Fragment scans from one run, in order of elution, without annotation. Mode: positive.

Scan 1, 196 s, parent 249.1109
strong (>30%): 249.114
medium (5-30%): 79.056 86.985 116.010 123.119 134.061 137.063 139.045 146.103 148.059 154.121 154.940 160.085 163.115 176.138 183.035 187.050 205.099 206.050 208.090 215.023 220.102

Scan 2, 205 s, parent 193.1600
strong (>30%): 135.119 175.150 193.158
medium (5-30%): 87.100 93.070 98.976 107.088 108.962 119.085 123.116 129.021 133.101 136.117 137.096 161.079 165.028 175.075 176.150 177.106 190.065
weak (<5%): 121.101 158.976

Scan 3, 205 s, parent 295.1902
strong (>30%): 295.189
medium (5-30%): 93.070 121.067 121.104 126.045 126.082 137.099 139.125 150.129 184.971 185.989 192.095 203.104 209.132 215.021 215.085 223.065 227.113 261.189 261.240 267.059 293.174

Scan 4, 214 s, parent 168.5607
strong (>30%): 105.034
medium (5-30%): 77.037 95.052 106.037 112.993 115.002 131.000 132.007 133.020 151.030 157.051 160.994 166.056
weak (<5%): 95.087 107.042 122.087 128.964 148.048 148.994 150.092 155.041 165.053

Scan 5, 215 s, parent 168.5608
strong (>30%): 105.035 157.052
medium (5-30%): 77.037 95.052 95.088 96.997 99.081 110.975 111.045 112.967 112.994 114.041 115.009 122.967 123.081 128.076 131.002 133.022 140.001 149.013 166.058
weak (<5%): 81.070

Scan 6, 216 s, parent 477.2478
strong (>30%): 261.111
medium (5-30%): 105.033 163.076 164.081 239.128 262.114
weak (<5%): 107.085 117.094 263.121 475.300

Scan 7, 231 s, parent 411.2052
strong (>30%): 217.098 409.165
medium (5-30%): 151.114 183.851 195.140 210.152 218.103 235.112 334.107 375.245 409.263
weak (<5%): 95.045 131.084 133.102 155.101 183.147 227.139 295.135 303.108 351.157 395.209 396.261

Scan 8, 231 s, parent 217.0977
strong (>30%): 217.096
medium (5-30%): 105.033 119.085 120.936 132.008 133.927 145.020 163.084 166.042 174.110 177.085 180.004 183.123 189.088 192.023 192.129 193.079 195.038 196.765 197.017 210.127 215.013

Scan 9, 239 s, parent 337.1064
strong (>30%): 335.223 337.107
medium (5-30%): 335.182
weak (<5%): 81.070 130.065 167.129 168.140 176.074 180.101 197.008 291.265

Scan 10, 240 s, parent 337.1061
strong (>30%): 337.107
medium (5-30%): 335.223
weak (<5%): 109.962 119.084 138.131 145.101 149.064 151.114 163.115 168.140 190.125 203.064 217.076 222.081 223.107 237.168 245.128 284.224 284.982 286.083 301.168 318.186

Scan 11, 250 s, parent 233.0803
strong (>30%): 233.082
medium (5-30%): 81.071 84.959 105.039 131.931 145.016 157.103 166.072 173.055 179.103 183.069 191.024 191.083 197.119 205.105 222.122
weak (<5%): 110.972 217.146

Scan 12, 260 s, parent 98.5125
strong (>30%): 81.067 82.997 87.001 96.012

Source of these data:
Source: Homo sapiens
MS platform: maXis
Sample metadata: recent antibiotic use: <1 month; material: stool; extract: ethanol extraction
Data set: CMI - UVA Fecal Metabolomics 10.11.2018
Keywords: CMI, GNPS, Fecal, Metabolomics
MassIVE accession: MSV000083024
